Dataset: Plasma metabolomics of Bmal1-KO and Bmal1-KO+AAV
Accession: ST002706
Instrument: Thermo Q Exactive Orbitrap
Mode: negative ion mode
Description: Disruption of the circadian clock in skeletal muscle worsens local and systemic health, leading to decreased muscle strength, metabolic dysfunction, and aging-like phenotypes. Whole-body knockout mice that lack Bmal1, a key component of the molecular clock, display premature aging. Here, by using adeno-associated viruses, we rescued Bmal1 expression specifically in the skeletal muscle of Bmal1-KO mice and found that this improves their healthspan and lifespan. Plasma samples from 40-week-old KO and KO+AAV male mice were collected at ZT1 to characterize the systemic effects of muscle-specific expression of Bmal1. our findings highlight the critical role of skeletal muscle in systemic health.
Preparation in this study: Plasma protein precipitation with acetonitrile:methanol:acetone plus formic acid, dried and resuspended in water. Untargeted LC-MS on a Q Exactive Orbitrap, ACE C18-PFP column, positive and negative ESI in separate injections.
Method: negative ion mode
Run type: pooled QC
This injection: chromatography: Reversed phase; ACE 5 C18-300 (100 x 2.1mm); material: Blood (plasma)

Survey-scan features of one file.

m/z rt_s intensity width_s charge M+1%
172.868 44 6.3e4 1 - -
212.020 44 6.3e4 2 - -
163.991 44 6.0e4 1 - -
126.881 44 5.2e4 1 - -
229.874 44 5.1e4 1 - -
87.979 44 4.5e4 1 - -
232.924 44 3.3e4 2 - -
233.980 44 3.2e4 1 - -
128.878 44 3.0e4 1 - -
259.816 44 1.4e5 2 - -
302.983 44 1.3e5 1 - -
285.026 44 1.2e5 1 - -
219.845 44 1.2e5 1 - -
170.871 44 9.8e4 1 - -
231.063 44 9.7e4 1 - -
230.908 44 8.6e4 1 - -
221.842 44 7.7e4 2 - -
246.881 44 7.0e4 1 - -
188.907 44 6.9e4 1 - -
218.005 44 6.9e4 1 - -
287.009 44 6.9e4 1 - -
257.074 44 5.9e4 1 - -
265.851 44 5.6e4 2 - -
186.926 44 4.8e4 1 - -
225.897 44 4.3e4 1 - -
318.956 44 4.1e4 1 - -
628.746 44 3.8e4 2 - -
232.037 44 3.6e4 1 - -
344.968 44 3.5e4 1 - -
203.979 44 2.6e4 1 - -
122.933 44 1.4e5 1 - -
134.865 44 1.3e5 2 - -
236.853 44 1.3e5 1 - -
138.907 44 1.2e5 4 - -
164.991 44 1.2e5 1 - -
237.982 44 8.9e4 1 - -
182.020 44 8.9e4 1 - -
319.097 44 8.7e4 1 - -
223.950 44 8.5e4 1 - -
234.856 44 7.7e4 1 - -
117.938 44 6.7e4 1 - -
358.958 44 6.6e4 1 - -
151.984 44 6.4e4 2 - -
225.947 44 6.3e4 1 - -
246.926 44 6.1e4 1 - -
239.978 44 5.8e4 1 - -
178.894 44 5.8e4 1 - -
273.048 44 5.4e4 1 - -
130.973 44 5.1e4 1 - -
204.054 44 5.0e4 1 - -
252.827 44 4.8e4 1 - -
166.988 44 4.7e4 1 - -
508.812 44 4.4e4 2 - -
287.024 44 4.3e4 1 - -
286.912 44 4.0e4 1 - -
188.924 44 3.9e4 1 - -
370.041 44 3.8e4 1 - -
622.765 44 3.7e4 1 - -
352.083 44 3.6e4 1 - -
309.917 44 3.3e4 1 - -
760.710 44 3.0e4 1 - -
182.938 44 3.0e4 1 - -
295.939 44 2.8e4 3 - -
269.062 44 2.8e4 1 - -
358.091 44 2.6e4 1 - -
288.911 44 2.6e4 2 - -
335.071 44 2.2e4 2 - -
75.953 44 1.7e5 4 - -
132.868 44 1.4e5 2 - -
325.042 44 1.2e5 2 - -
215.868 44 1.2e5 5 - -
77.950 44 1.2e5 4 - -
263.053 44 1.1e5 1 - -
255.030 44 9.8e4 1 - -
138.954 44 9.7e4 2 - -
356.122 44 8.8e4 1 - -
228.861 44 8.8e4 1 - -
346.877 44 8.4e4 2 1 15
327.039 44 7.9e4 2 - -
196.944 44 7.9e4 3 - -
197.993 44 7.6e4 2 - -
136.863 44 7.1e4 2 - -
218.931 44 6.9e4 2 - -
266.083 44 6.8e4 2 - -
209.974 44 5.9e4 1 - -
119.935 44 5.7e4 1 - -
230.857 44 5.5e4 1 - -
298.917 44 5.1e4 2 - -
202.901 44 4.9e4 2 - -
309.069 44 4.8e4 1 - -
231.973 44 4.7e4 1 - -
298.118 44 4.3e4 1 - -
179.022 44 4.3e4 1 - -
132.954 44 4.1e4 2 - -
364.145 44 3.9e4 1 - -
443.053 44 3.9e4 1 - -
822.674 44 3.6e4 3 - -
194.868 44 3.4e4 1 - -
239.925 44 3.4e4 1 - -
550.769 44 3.1e4 1 - -
364.031 44 3.1e4 1 - -
247.054 44 2.9e4 1 - -
448.845 44 2.9e4 1 - -
192.871 44 2.9e4 1 - -
241.921 44 2.7e4 1 - -
289.022 44 2.7e4 1 - -
191.986 45 1.7e5 2 - -
316.973 45 1.1e5 2 - -
108.902 45 9.1e4 4 - -
406.953 45 9.1e4 2 - -
249.022 45 7.9e4 1 - -
211.971 45 6.8e4 2 - -
455.002 45 6.3e4 1 - -
424.856 45 5.8e4 1 - -
271.004 45 5.7e4 1 - -
341.017 45 5.7e4 2 - -
279.027 45 5.3e4 1 - -
271.076 45 5.0e4 1 - -
236.897 45 4.2e4 1 - -
372.095 45 4.0e4 1 - -
192.932 45 3.5e4 1 - -
319.005 45 3.2e4 3 - -
237.970 45 1.8e4 1 - -
88.040 45 1.7e5 2 - -
389.089 45 1.3e5 1 - -
130.957 45 1.0e5 3 - -
320.020 45 9.5e4 1 - -
350.113 45 9.2e4 2 - -
437.044 45 8.2e4 1 - -
114.019 45 7.3e4 3 - -
210.899 45 6.9e4 2 - -
682.733 45 4.4e4 2 1 31
125.006 45 3.9e4 3 - -
135.909 45 2.4e4 2 - -
175.011 45 2.2e4 1 - -
115.003 45 1.6e5 3 - -
354.023 45 1.5e5 2 - -
179.842 45 1.3e5 3 - -
177.845 45 1.2e5 4 - -
374.932 45 5.8e4 2 - -
112.959 45 4.9e4 1 - -
362.979 45 4.0e4 1 - -
820.677 45 3.6e4 1 - -
343.013 45 2.6e4 2 - -
125.873 45 1.6e5 4 - -
384.062 45 1.6e5 2 1 23
111.008 45 1.3e5 4 - -
369.997 45 9.7e4 2 - -
127.870 45 9.5e4 4 - -
140.954 45 8.3e4 4 - -
441.084 45 6.9e4 2 - -
128.892 45 5.8e4 4 - -
142.950 45 5.6e4 3 - -
193.024 45 5.2e4 2 - -
148.891 45 4.1e4 4 - -
134.918 45 3.5e4 2 - -
202.941 45 3.5e4 2 - -
162.914 45 3.3e4 3 - -
312.955 45 3.3e4 2 - -
198.941 45 3.0e4 2 - -
211.874 45 2.5e4 1 - -
90.992 45 2.3e4 1 - -
312.997 45 1.6e5 4 - -
163.847 45 1.6e5 2 - -
132.922 45 1.4e5 3 - -
178.878 45 1.2e5 4 - -
372.012 45 7.2e4 2 - -
132.946 45 6.2e4 3 - -
186.915 45 5.4e4 3 - -
340.044 45 4.8e4 2 - -
426.047 45 4.7e4 2 - -
265.990 45 3.4e4 2 - -
330.896 45 3.4e4 3 - -
290.925 46 7.6e4 2 - -
452.945 46 6.4e4 3 - -
225.845 46 5.8e4 1 - -
322.970 46 5.2e4 2 - -
436.970 46 4.9e4 3 - -
287.934 46 4.4e4 3 - -
203.844 46 4.4e4 3 - -
291.938 46 4.0e4 1 - -
268.965 46 3.5e4 1 - -
211.831 46 3.3e4 2 - -
174.907 46 2.8e4 2 - -
142.915 46 2.8e4 4 - -
376.929 46 2.5e4 1 - -
356.039 46 7.2e4 2 - -
204.979 46 5.2e4 3 - -
220.855 46 4.9e4 1 - -
356.018 46 4.7e4 2 - -
346.010 46 4.7e4 2 - -
442.021 46 4.3e4 3 - -
466.939 46 3.7e4 1 - -
376.021 46 3.6e4 2 - -
441.680 46 3.4e4 1 - -
684.730 46 3.1e4 2 - -
270.961 46 2.9e4 3 - -
180.875 46 1.1e5 4 - -
130.889 46 6.8e4 4 - -
261.987 46 6.5e4 3 - -
